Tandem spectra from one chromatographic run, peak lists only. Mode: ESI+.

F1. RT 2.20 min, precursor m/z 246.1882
79.0526 : 5
96.0789 : 5
97.0635 : 6
114.0904 : 100
115.0748 : 4
115.0932 : 8
132.1011 : 33
227.1740 : 20
228.1575 : 95
229.1627 : 12
246.1871 : 42

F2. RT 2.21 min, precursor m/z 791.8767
154.1237 : 12
172.1322 : 100
173.1363 : 11
299.9148 : 38
317.9245 : 27
372.9677 : 21
386.9848 : 11
423.7970 : 12
527.8658 : 18
531.8987 : 16
541.8796 : 14
558.8856 : 32
559.8936 : 11
572.9024 : 39
686.7982 : 15
700.8132 : 12
773.8600 : 15
791.8721 : 71

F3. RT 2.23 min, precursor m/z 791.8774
137.0953 : 9
154.1221 : 15
172.1319 : 98
299.9151 : 52
317.9247 : 26
372.9663 : 19
413.9682 : 10
423.7964 : 14
527.8661 : 24
531.9040 : 9
541.8810 : 14
558.8846 : 36
559.8863 : 8
572.9008 : 46
686.7944 : 11
700.8080 : 9
773.8657 : 18
791.8787 : 100

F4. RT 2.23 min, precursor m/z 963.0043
137.0950 : 3
154.1215 : 22
172.1322 : 100
173.1348 : 12
962.9993 : 9

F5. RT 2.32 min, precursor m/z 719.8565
189.0849 : 19
258.9313 : 17
314.9654 : 15
342.8393 : 22
370.8245 : 26
384.8325 : 19
485.7557 : 16
500.8781 : 15
512.7462 : 28
532.9340 : 24
541.7247 : 17
553.2634 : 15
614.7739 : 100
615.7785 : 34
628.7830 : 72
629.8008 : 21
701.8405 : 32
719.8577 : 94

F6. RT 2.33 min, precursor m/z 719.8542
171.0725 : 10
341.8283 : 13
358.8326 : 10
370.8276 : 10
385.8253 : 10
406.0329 : 9
469.7362 : 11
483.7545 : 10
497.7356 : 9
500.8786 : 18
512.7431 : 21
525.7235 : 12
532.9282 : 13
614.7736 : 100
615.7808 : 18
628.7942 : 43
701.8432 : 17
719.8572 : 67

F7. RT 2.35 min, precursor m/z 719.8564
243.9247 : 6
258.9355 : 10
358.8306 : 7
370.8338 : 9
384.8304 : 8
386.8212 : 8
413.8151 : 7
469.7423 : 15
497.7323 : 21
500.8796 : 8
512.7438 : 27
541.7254 : 8
614.7801 : 97
615.7820 : 17
628.7955 : 69
629.7969 : 12
701.8397 : 16
719.8554 : 100

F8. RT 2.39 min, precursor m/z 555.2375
102.0554 : 7
127.0852 : 15
155.0459 : 13
155.0832 : 25
185.0899 : 9
215.1373 : 100
216.1419 : 8
272.1591 : 39
273.1625 : 8
274.0865 : 17
284.0962 : 7
292.1116 : 7
428.2182 : 7
503.1990 : 7
509.2311 : 8
538.2233 : 14
549.1742 : 7
555.2452 : 59

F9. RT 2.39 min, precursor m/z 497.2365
155.0452 : 9
155.0820 : 10
185.0533 : 10
189.0796 : 11
193.0187 : 9
209.0559 : 10
215.1381 : 100
216.1431 : 15
226.0801 : 15
272.1650 : 16
284.0872 : 16
295.1001 : 10
307.1867 : 9
343.6543 : 9
381.1689 : 10
452.2237 : 12
480.2300 : 14
497.2358 : 31

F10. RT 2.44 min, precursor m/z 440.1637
124.1135 : 6
130.0476 : 7
133.0645 : 7
136.0743 : 6
149.0807 : 7
154.0487 : 6
185.0510 : 7
213.1181 : 13
244.1714 : 7
261.0265 : 7
289.1102 : 6
301.0618 : 6
324.1545 : 6
400.1479 : 6
420.4998 : 8
429.2092 : 6
431.5172 : 7
440.1607 : 100

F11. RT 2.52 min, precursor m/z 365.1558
86.0578 : 6
99.0868 : 6
106.0646 : 8
130.0919 : 8
132.0446 : 7
136.0827 : 8
160.0506 : 7
188.0181 : 6
275.0926 : 7
301.1573 : 6
305.1552 : 15
323.0466 : 6
332.1650 : 7
336.1526 : 6
341.6557 : 9
344.1263 : 7
363.1627 : 100
365.1535 : 79

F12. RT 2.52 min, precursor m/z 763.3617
166.1056 : 13
183.1109 : 15
229.1193 : 55
268.1272 : 13
317.2159 : 12
383.1308 : 19
414.2103 : 12
433.2321 : 11
437.2415 : 17
496.2343 : 42
497.2459 : 16
536.1880 : 12
553.2633 : 31
592.2623 : 13
610.1812 : 13
652.9329 : 13
746.3627 : 13
763.3556 : 100

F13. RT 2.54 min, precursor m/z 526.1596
106.0632 : 68
130.0664 : 14
132.0443 : 20
151.0843 : 16
160.0425 : 25
175.0849 : 26
176.0875 : 14
189.0673 : 31
191.0847 : 20
192.0995 : 14
229.1177 : 14
248.1070 : 26
264.0899 : 16
324.1368 : 100
350.1187 : 24
482.1151 : 17
508.1524 : 20
526.1583 : 17

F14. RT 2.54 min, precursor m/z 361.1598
86.0968 : 13
103.0352 : 3
116.0643 : 4
132.0639 : 100
133.0694 : 4
134.0880 : 5
166.0834 : 9
184.0979 : 7
202.1076 : 26
208.1236 : 3
212.1035 : 4
224.0717 : 4
305.1543 : 29
310.1633 : 4
341.1402 : 4
342.1824 : 6
343.1970 : 4
361.1589 : 5

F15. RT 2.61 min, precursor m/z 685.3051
127.0857 : 9
143.0868 : 8
189.0876 : 32
230.1012 : 12
284.1752 : 7
286.1378 : 68
381.1750 : 6
400.1755 : 6
456.2100 : 100
457.2127 : 23
497.2179 : 9
499.5673 : 7
536.0919 : 6
556.2155 : 7
581.9819 : 6
622.0345 : 8
681.2619 : 7
683.2806 : 7

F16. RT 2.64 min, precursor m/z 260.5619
75.0247 : 9
96.0810 : 5
114.0905 : 100
115.0921 : 8
125.0019 : 11
146.0598 : 9
147.0919 : 7
160.0437 : 8
179.0311 : 5
191.0640 : 5
200.0713 : 5
204.0838 : 5
213.9974 : 6
214.1429 : 15
224.1262 : 12
236.9989 : 11
242.1383 : 27
248.0683 : 5

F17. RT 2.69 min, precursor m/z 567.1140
171.0246 : 23
196.0659 : 21
239.1092 : 36
246.0535 : 19
255.0627 : 24
255.1029 : 20
283.0935 : 62
300.0671 : 29
312.0644 : 17
327.0886 : 60
371.0745 : 55
415.0666 : 29
435.1476 : 17
446.1013 : 20
479.1382 : 20
521.1294 : 18
523.1210 : 29
567.1136 : 100

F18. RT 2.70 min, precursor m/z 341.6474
84.0795 : 35
89.1060 : 14
100.0740 : 8
114.0365 : 13
115.0635 : 8
115.0846 : 44
130.0849 : 26
136.0742 : 12
147.1108 : 30
160.0419 : 100
195.0917 : 7
200.0634 : 8
201.0634 : 7
204.1294 : 24
284.1731 : 7
326.1185 : 11
337.1875 : 41
338.1956 : 9

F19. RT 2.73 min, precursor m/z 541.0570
156.0104 : 47
271.0311 : 100
272.0309 : 12
273.0275 : 6

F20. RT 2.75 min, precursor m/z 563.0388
99.0904 : 7
255.0719 : 9
272.0384 : 7
292.9850 : 9
293.0142 : 100
294.0158 : 23
295.0085 : 19
302.0754 : 7
327.0635 : 7
377.0941 : 7
405.0862 : 7
423.0828 : 11
492.1867 : 7
507.2769 : 8
519.4864 : 8
520.1167 : 12
560.2948 : 7
561.2601 : 8

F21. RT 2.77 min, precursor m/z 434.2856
89.0590 : 36
133.0848 : 36
177.1113 : 17
221.1376 : 6
371.2282 : 4
415.2532 : 100
416.2571 : 24
417.2575 : 6
432.2787 : 28

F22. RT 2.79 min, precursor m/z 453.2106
393.2078 : 4
451.2156 : 100
451.2766 : 4
453.2074 : 44

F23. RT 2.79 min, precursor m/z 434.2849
89.0588 : 39
133.0856 : 40
177.1118 : 24
221.1383 : 11
371.2257 : 4
415.2531 : 100
416.2564 : 23
417.2560 : 6
432.2798 : 29

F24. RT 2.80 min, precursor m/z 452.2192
86.0968 : 5
124.0723 : 4
162.0528 : 4
188.0760 : 4
224.2553 : 4
234.0714 : 4
242.0353 : 4
304.1570 : 5
319.1454 : 4
341.4140 : 4
383.4655 : 5
393.2101 : 37
394.2101 : 13
396.2079 : 4
438.1700 : 4
441.6537 : 4
449.6761 : 5
452.2169 : 100

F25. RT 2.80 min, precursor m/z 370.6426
94.9861 : 39
118.0647 : 35
124.0767 : 42
132.0637 : 100
201.1338 : 48
203.1075 : 34
206.0988 : 36
223.0710 : 37
230.1303 : 36
253.1084 : 38
263.0895 : 48
275.1084 : 34
294.1148 : 38
297.0716 : 36
313.1275 : 52
330.1577 : 39
334.1314 : 39
356.6505 : 53

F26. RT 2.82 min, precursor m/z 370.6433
86.0572 : 53
86.0985 : 51
99.0224 : 52
132.0628 : 67
132.1026 : 49
136.0075 : 41
143.1167 : 47
163.0653 : 50
197.0688 : 56
227.0811 : 39
282.1219 : 96
296.1284 : 45
313.1305 : 100
324.1309 : 57
346.2197 : 40
348.1350 : 53
353.1378 : 50
362.1280 : 72

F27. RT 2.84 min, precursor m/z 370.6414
137.0608 : 13
139.0665 : 9
148.0550 : 17
151.0657 : 19
163.0655 : 43
164.0743 : 10
165.0825 : 21
191.0960 : 29
197.0708 : 16
222.1017 : 19
227.0838 : 18
252.1131 : 40
253.1203 : 10
267.1132 : 22
282.1250 : 14
294.1233 : 11
328.1283 : 100
329.1314 : 9

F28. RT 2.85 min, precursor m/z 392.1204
113.1366 : 12
120.0843 : 14
135.0528 : 14
144.0964 : 13
156.0464 : 12
182.0642 : 15
200.1062 : 12
202.1084 : 9
206.0753 : 11
210.0603 : 10
247.0595 : 11
261.0878 : 11
288.0701 : 15
316.1068 : 14
319.0692 : 9
333.0848 : 10
351.1020 : 10
392.1178 : 100

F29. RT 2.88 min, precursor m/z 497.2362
121.0253 : 3
133.0412 : 3
165.0556 : 4
170.0228 : 3
195.1080 : 4
197.0908 : 4
224.1145 : 4
225.1257 : 4
227.0694 : 3
289.0826 : 3
339.1178 : 4
349.9649 : 3
353.1602 : 7
407.1644 : 3
435.6952 : 4
495.1870 : 4
495.2425 : 27
497.2350 : 100

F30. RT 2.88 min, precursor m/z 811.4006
126.0532 : 24
167.0333 : 29
183.1537 : 16
197.0460 : 16
204.0836 : 62
211.1434 : 31
215.1374 : 47
232.0808 : 21
274.0920 : 100
292.1002 : 33
308.1940 : 16
366.1465 : 30
495.1721 : 41
584.8222 : 34
585.3265 : 39
657.2238 : 17
730.8986 : 18
751.4460 : 20

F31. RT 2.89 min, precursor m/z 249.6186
78.0036 : 16
105.0431 : 18
126.0479 : 23
138.8495 : 37
145.0177 : 32
153.0226 : 26
161.0633 : 48
181.0325 : 14
183.0777 : 40
184.9344 : 17
189.0413 : 17
190.0979 : 14
195.0558 : 23
196.0866 : 13
225.0585 : 14
227.1024 : 100
233.0669 : 62
234.0321 : 16

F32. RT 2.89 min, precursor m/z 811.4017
126.0553 : 61
167.0312 : 39
183.1482 : 21
186.0753 : 49
204.0838 : 88
211.1434 : 43
214.0722 : 27
215.1351 : 39
274.0914 : 100
275.0923 : 56
292.1017 : 98
294.1139 : 23
367.1628 : 27
495.1860 : 40
584.8289 : 80
585.3362 : 50
657.2449 : 33
751.4470 : 38

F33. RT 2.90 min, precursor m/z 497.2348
437.2332 : 10
438.2331 : 4
495.2414 : 100
497.2405 : 21

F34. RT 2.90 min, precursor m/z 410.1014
116.0728 : 11
128.0125 : 17
129.0570 : 13
160.0443 : 89
169.0294 : 12
174.0450 : 15
174.0627 : 17
239.0771 : 11
251.1202 : 11
256.0854 : 11
261.0645 : 17
264.0215 : 11
273.0744 : 12
291.0013 : 12
348.0959 : 45
392.0885 : 100
394.0914 : 14
408.1759 : 13

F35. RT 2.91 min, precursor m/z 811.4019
168.0645 : 11
197.0467 : 13
202.7613 : 11
204.0846 : 74
215.1362 : 19
256.0773 : 13
274.0901 : 100
275.0970 : 18
292.0999 : 85
308.1935 : 16
366.1398 : 22
367.1376 : 10
495.1828 : 18
584.8196 : 14
585.3291 : 17
730.3807 : 17
730.8835 : 10
751.4513 : 12

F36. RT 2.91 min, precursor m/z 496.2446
86.0826 : 4
189.0836 : 7
196.0362 : 5
232.1009 : 4
247.1477 : 4
255.1141 : 7
269.1056 : 15
286.0367 : 4
295.1501 : 4
341.2139 : 4
437.2325 : 41
438.2357 : 5
439.2303 : 4
466.6956 : 4
488.7215 : 7
493.4026 : 4
494.2512 : 5
496.2410 : 100

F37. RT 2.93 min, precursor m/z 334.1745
86.0959 : 9
176.0722 : 9
184.0397 : 5
191.0672 : 7
197.1146 : 6
203.0593 : 15
204.0632 : 7
221.0911 : 8
231.0543 : 21
231.0935 : 7
245.1050 : 41
246.1071 : 7
269.1459 : 6
288.1498 : 43
289.1518 : 14
314.1298 : 7
332.0574 : 7
332.1383 : 100

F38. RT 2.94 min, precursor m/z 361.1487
116.0691 : 11
121.0858 : 14
122.0194 : 11
127.0417 : 11
143.0831 : 100
160.0383 : 16
176.0690 : 12
201.1212 : 15
214.1071 : 14
217.0562 : 12
232.9288 : 11
255.2309 : 12
273.0948 : 11
275.1557 : 11
279.0181 : 11
301.1072 : 14
333.1420 : 12
361.1446 : 30

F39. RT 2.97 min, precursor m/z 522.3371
89.0590 : 44
133.0849 : 47
134.0902 : 3
177.1115 : 21
221.1393 : 8
265.1642 : 4
309.1870 : 3
503.3058 : 100
504.3077 : 26
505.3113 : 6
520.3321 : 93
522.3335 : 5

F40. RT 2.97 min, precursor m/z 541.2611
89.0583 : 4
101.0433 : 3
131.0681 : 4
229.0977 : 3
322.1580 : 5
323.8032 : 3
324.1321 : 5
362.0932 : 4
482.5001 : 3
484.2854 : 3
493.6733 : 4
496.0808 : 4
503.2696 : 3
506.1861 : 4
525.1272 : 3
532.2787 : 3
539.2679 : 12
541.2611 : 100

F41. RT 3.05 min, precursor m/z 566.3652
87.0431 : 3
89.0590 : 28
133.0852 : 31
177.1110 : 9
221.1394 : 3
547.3314 : 68
548.3354 : 16
549.3346 : 4
564.3589 : 100
566.3654 : 4

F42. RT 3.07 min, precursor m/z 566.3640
89.0590 : 25
133.0852 : 35
160.0426 : 7
173.0537 : 9
174.0571 : 3
177.1112 : 13
309.1877 : 3
350.1141 : 11
394.1068 : 7
522.1669 : 3
547.3329 : 62
548.3364 : 14
549.3377 : 4
564.3597 : 100
566.3665 : 5

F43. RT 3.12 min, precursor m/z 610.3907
89.0590 : 30
133.0856 : 29
177.1108 : 10
221.1380 : 4
591.3591 : 48
592.3615 : 13
608.3867 : 100
610.3960 : 8

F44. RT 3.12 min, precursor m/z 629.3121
106.0641 : 7
163.0816 : 7
209.1365 : 7
248.1590 : 9
254.1595 : 6
263.0976 : 8
313.1113 : 7
327.1311 : 9
335.0304 : 8
382.9569 : 8
402.7594 : 8
447.2469 : 8
505.1389 : 7
569.3215 : 16
626.3574 : 8
627.1193 : 10
627.3177 : 100
629.3156 : 92

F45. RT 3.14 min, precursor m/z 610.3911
87.0438 : 5
89.0589 : 27
133.0854 : 36
177.1111 : 15
591.3568 : 42
592.3556 : 14
608.3842 : 100
610.3875 : 6

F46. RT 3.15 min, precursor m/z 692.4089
133.0842 : 19
141.0158 : 9
218.1124 : 14
275.0859 : 9
330.1893 : 9
363.1208 : 12
373.1436 : 10
388.1228 : 9
409.0246 : 10
503.2206 : 11
537.0967 : 12
551.1547 : 9
591.0477 : 11
671.8140 : 13
675.3777 : 35
677.3939 : 10
689.2601 : 11
692.4121 : 100

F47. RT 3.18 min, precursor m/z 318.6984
80.0540 : 9
87.0420 : 6
89.0592 : 60
102.0668 : 14
124.0808 : 16
133.0849 : 100
146.0928 : 18
155.0979 : 10
177.1109 : 29
184.1008 : 7
199.1251 : 9
226.0703 : 7
241.0969 : 18
267.0778 : 6
283.1092 : 23
301.1208 : 13
302.1183 : 9
317.1918 : 8

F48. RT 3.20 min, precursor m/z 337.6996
133.0821 : 55
143.0806 : 38
144.0704 : 100
161.0665 : 45
166.0919 : 54
181.0421 : 40
187.8294 : 51
188.0710 : 41
199.1340 : 56
251.0598 : 41
254.1351 : 37
262.1233 : 47
271.1267 : 41
316.1629 : 45
320.1557 : 37
321.1229 : 41
329.1996 : 56
329.6898 : 46

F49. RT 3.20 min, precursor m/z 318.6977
89.0579 : 80
90.0609 : 16
102.0689 : 10
124.0817 : 19
133.0852 : 100
134.0865 : 9
138.0535 : 11
144.0788 : 13
146.0929 : 11
155.0994 : 27
169.0863 : 9
177.1093 : 9
185.0724 : 10
241.0975 : 15
256.1018 : 9
293.0521 : 10
301.1120 : 13
302.1029 : 15

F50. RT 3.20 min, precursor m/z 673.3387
132.0369 : 3
143.0842 : 3
270.0920 : 3
296.1841 : 3
410.1249 : 5
419.1902 : 4
473.5341 : 4
544.5179 : 4
564.2028 : 3
583.0844 : 4
605.0621 : 4
613.3423 : 10
613.5496 : 3
614.3456 : 3
620.3373 : 4
671.3451 : 100
673.3449 : 37

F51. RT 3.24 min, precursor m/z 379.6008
114.0344 : 11
115.0430 : 13
120.0086 : 12
122.0296 : 8
132.0422 : 9
143.0797 : 100
144.0848 : 8
160.0432 : 63
161.0459 : 7
162.0376 : 8
177.9906 : 7
241.0306 : 39
242.0302 : 7
333.0918 : 15
336.0671 : 13
338.0820 : 9
371.1992 : 11
376.0979 : 7

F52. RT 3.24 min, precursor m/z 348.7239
89.0579 : 64
102.0643 : 15
105.0528 : 11
124.0802 : 53
133.0843 : 100
144.0786 : 23
146.0947 : 14
155.0985 : 47
166.0931 : 34
177.1112 : 77
190.0765 : 10
199.1266 : 31
203.1215 : 14
212.1327 : 10
221.1371 : 21
340.2116 : 27
344.1544 : 10
347.1642 : 45

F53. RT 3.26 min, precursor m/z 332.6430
84.0798 : 25
93.0723 : 7
114.0355 : 15
117.1056 : 8
127.0850 : 9
130.0838 : 24
132.0416 : 8
132.0792 : 7
143.0815 : 100
147.1133 : 39
160.0409 : 64
161.0457 : 13
193.0524 : 8
201.0770 : 10
231.0536 : 9
245.1103 : 13
270.1187 : 7
300.1394 : 15

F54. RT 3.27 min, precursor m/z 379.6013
114.0356 : 12
115.0458 : 7
120.9937 : 8
122.0263 : 8
132.0439 : 8
143.0805 : 93
144.0849 : 7
146.0653 : 6
151.9826 : 15
153.9974 : 7
160.0419 : 100
161.0471 : 8
241.0309 : 44
242.0331 : 6
274.1218 : 8
333.0877 : 27
336.0644 : 15
377.1649 : 7

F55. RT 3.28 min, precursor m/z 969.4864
97.0671 : 4
165.0640 : 5
171.0747 : 7
229.1528 : 29
230.1599 : 6
286.1411 : 9
286.1779 : 8
331.1849 : 4
381.2243 : 5
399.2229 : 58
400.2231 : 15
458.1883 : 7
543.2834 : 10
571.2744 : 16
684.3583 : 6
742.3480 : 6
951.4764 : 5
969.4864 : 100

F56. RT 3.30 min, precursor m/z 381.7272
89.0589 : 100
133.0849 : 69
143.0814 : 44
144.0767 : 46
160.0416 : 67
166.0900 : 69
167.0800 : 47
177.1109 : 54
185.0716 : 15
188.1054 : 28
210.1153 : 33
221.1413 : 28
232.1286 : 17
241.0281 : 22
333.0909 : 15
362.2184 : 21
373.2119 : 63
373.7151 : 31

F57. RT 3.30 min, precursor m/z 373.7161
89.0587 : 100
90.0701 : 7
103.0416 : 8
107.0675 : 10
133.0847 : 26
151.9949 : 6
166.0886 : 27
170.0555 : 17
175.0980 : 11
178.0992 : 10
181.0338 : 6
188.1027 : 31
192.0463 : 8
210.1166 : 14
217.1067 : 6
232.1344 : 7
242.2827 : 7
283.1825 : 11

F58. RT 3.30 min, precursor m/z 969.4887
173.0587 : 8
229.1535 : 47
286.1785 : 28
287.1444 : 9
345.1152 : 11
353.2201 : 18
354.2055 : 12
355.1631 : 10
399.2251 : 100
400.2233 : 21
528.1810 : 8
543.2767 : 9
555.1999 : 8
571.2551 : 18
572.2761 : 13
684.0825 : 9
797.4897 : 8
969.4867 : 96

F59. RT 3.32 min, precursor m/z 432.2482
133.0819 : 11
147.0947 : 12
225.1223 : 8
231.8866 : 9
262.0573 : 9
262.1650 : 14
289.0992 : 9
307.1627 : 18
308.1738 : 77
309.1735 : 20
317.2420 : 9
349.1870 : 8
351.2322 : 14
385.1628 : 8
401.1963 : 9
417.2652 : 15
422.4694 : 9
432.2463 : 100

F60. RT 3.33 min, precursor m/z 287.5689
115.0520 : 18
117.0566 : 16
126.0206 : 19
132.0795 : 97
143.0829 : 41
147.0958 : 22
160.0414 : 25
161.0438 : 17
181.0291 : 18
187.0644 : 62
196.0677 : 19
199.0367 : 100
200.0391 : 33
209.0632 : 26
214.0831 : 18
217.0483 : 53
227.0508 : 17
242.0421 : 56

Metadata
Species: Homo sapiens
MS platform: maXis impact HD
Study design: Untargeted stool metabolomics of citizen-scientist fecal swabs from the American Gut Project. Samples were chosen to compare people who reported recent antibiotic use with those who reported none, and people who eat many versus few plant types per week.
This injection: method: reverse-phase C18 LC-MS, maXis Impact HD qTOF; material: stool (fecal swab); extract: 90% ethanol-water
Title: American Gut Phase 1 - Metabolomics
MassIVE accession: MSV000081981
